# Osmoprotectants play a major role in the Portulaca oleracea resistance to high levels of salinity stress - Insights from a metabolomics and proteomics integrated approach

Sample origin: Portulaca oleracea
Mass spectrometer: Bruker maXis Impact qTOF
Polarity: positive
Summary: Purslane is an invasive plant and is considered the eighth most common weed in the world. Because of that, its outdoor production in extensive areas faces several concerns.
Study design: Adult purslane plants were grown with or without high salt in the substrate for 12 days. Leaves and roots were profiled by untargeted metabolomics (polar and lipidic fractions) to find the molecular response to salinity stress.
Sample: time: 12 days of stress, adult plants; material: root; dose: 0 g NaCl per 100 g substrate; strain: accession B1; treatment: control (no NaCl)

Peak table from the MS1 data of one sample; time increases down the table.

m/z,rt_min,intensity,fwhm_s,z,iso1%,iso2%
436.487,9.79,1.2e3,38,-,-,-
326.887,9.79,7.5e2,3,-,-,-
492.482,9.81,1.1e3,5,-,-,-
780.555,9.81,9.3e2,7,2,68,-
693.492,9.81,8.4e2,15,-,-,-
300.929,9.82,1.0e3,7,-,-,-
489.805,9.82,7.4e2,5,-,-,-
452.393,9.82,7.2e2,5,-,-,-
700.508,9.82,7.2e2,8,-,-,-
473.828,9.82,7.1e2,7,-,-,-
809.576,9.82,9.5e2,48,2,75,-
1071.268,9.82,8.9e2,11,-,-,-
817.258,9.82,8.3e2,4,-,-,-
495.830,9.82,7.2e2,5,-,-,-
306.893,9.83,9.6e2,5,-,-,-
549.405,9.83,7.9e2,6,-,-,-
388.253,9.84,1.1e3,29,-,-,-
354.283,9.84,8.8e2,13,-,-,-
623.030,9.84,7.6e2,12,-,-,-
739.870,9.85,8.2e2,7,-,-,-
378.899,9.85,7.2e2,4,-,-,-
894.313,9.87,8.2e2,4,3,130,-
777.897,9.87,8.8e2,4,-,-,-
297.241,9.87,7.8e2,3,-,-,-
856.702,9.87,7.6e2,9,-,-,-
874.965,9.87,7.2e2,3,-,-,-
700.840,9.88,7.9e2,11,-,-,-
397.272,9.88,7.8e2,10,-,-,-
344.227,9.89,1.2e3,30,-,-,-
855.956,9.89,8.9e2,14,-,-,-
372.884,9.89,7.8e2,5,-,-,-
867.620,9.89,6.7e2,4,-,-,-
720.188,9.90,1.1e3,3,-,-,-
955.184,9.91,8.2e2,3,-,-,-
681.160,9.91,8.2e2,6,-,-,-
308.194,9.91,7.9e2,10,-,-,-
838.599,9.92,9.4e2,23,-,-,-
855.620,9.92,8.5e2,10,-,-,-
835.598,9.92,1.3e3,12,1,79,-
814.669,9.92,1.1e3,15,-,-,-
819.623,9.92,9.8e2,6,-,-,-
781.057,9.92,9.6e2,3,-,-,-
862.660,9.93,1.1e3,14,-,-,-
378.901,9.93,9.7e2,8,-,-,-
815.672,9.93,9.4e2,12,-,-,-
315.157,9.94,9.0e2,9,-,-,-
367.112,9.95,9.8e2,11,-,-,-
359.316,9.95,8.5e2,3,-,-,-
327.077,9.95,7.5e2,10,-,-,-
878.635,9.96,9.6e2,16,-,-,-
1071.265,9.97,1.0e3,11,-,-,-
984.203,9.97,1.0e3,12,-,-,-
874.966,9.97,8.4e2,5,-,-,-
306.894,9.97,8.5e2,13,-,-,-
473.829,9.98,8.2e2,9,-,-,-
739.871,9.98,6.9e2,4,-,-,-
758.883,9.99,1.2e3,30,-,-,-
839.097,9.99,1.1e3,17,-,-,-
817.259,10.00,7.8e2,4,-,-,-
810.077,10.00,7.4e2,4,-,-,-
388.254,10.00,6.8e2,6,-,-,-
836.273,10.01,9.4e2,9,-,-,-
637.459,10.02,1.1e3,10,-,-,-
722.515,10.02,7.3e2,5,-,-,-
509.848,10.02,9.6e2,4,-,-,-
468.388,10.03,8.5e2,8,-,-,-
954.682,10.04,9.2e2,5,-,-,-
354.285,10.04,8.7e2,5,-,-,-
983.701,10.05,1.1e3,12,2,70,-
438.377,10.05,8.7e2,6,-,-,-
758.220,10.05,7.9e2,6,-,-,-
1013.225,10.07,1.1e3,16,-,-,-
461.362,10.07,9.8e2,42,-,-,-
838.598,10.07,9.5e2,24,-,-,-
300.201,10.07,8.3e2,4,-,-,-
875.302,10.07,7.9e2,2,-,-,-
371.227,10.07,7.8e2,9,-,-,-
751.534,10.07,8.9e2,16,-,-,-
489.804,10.08,8.7e2,6,-,-,-
640.477,10.08,8.5e2,6,-,-,-
867.619,10.08,8.5e2,7,-,-,-
431.242,10.09,8.1e2,4,-,-,-
550.628,10.10,7.0e2,7,-,-,-
681.491,10.11,9.8e2,27,-,-,-
955.183,10.11,7.6e2,8,2,86,-
473.826,10.12,8.1e2,6,-,-,-
433.332,10.12,7.1e2,9,-,-,-
436.277,10.12,9.9e2,32,-,-,-
353.266,10.12,9.6e2,23,-,-,-
839.099,10.13,1.1e3,12,-,-,-
722.515,10.14,9.5e2,14,2,68,-
855.953,10.14,7.6e2,8,-,-,-
378.900,10.14,7.4e2,7,-,-,-
339.345,10.16,1.2e3,57,-,-,-
852.618,10.16,9.3e2,15,-,-,-
662.148,10.16,8.2e2,8,-,-,-
894.313,10.16,6.8e2,2,-,-,-
625.459,10.17,9.2e2,14,-,-,-
926.161,10.17,8.3e2,5,-,-,-
855.622,10.17,7.6e2,7,-,-,-
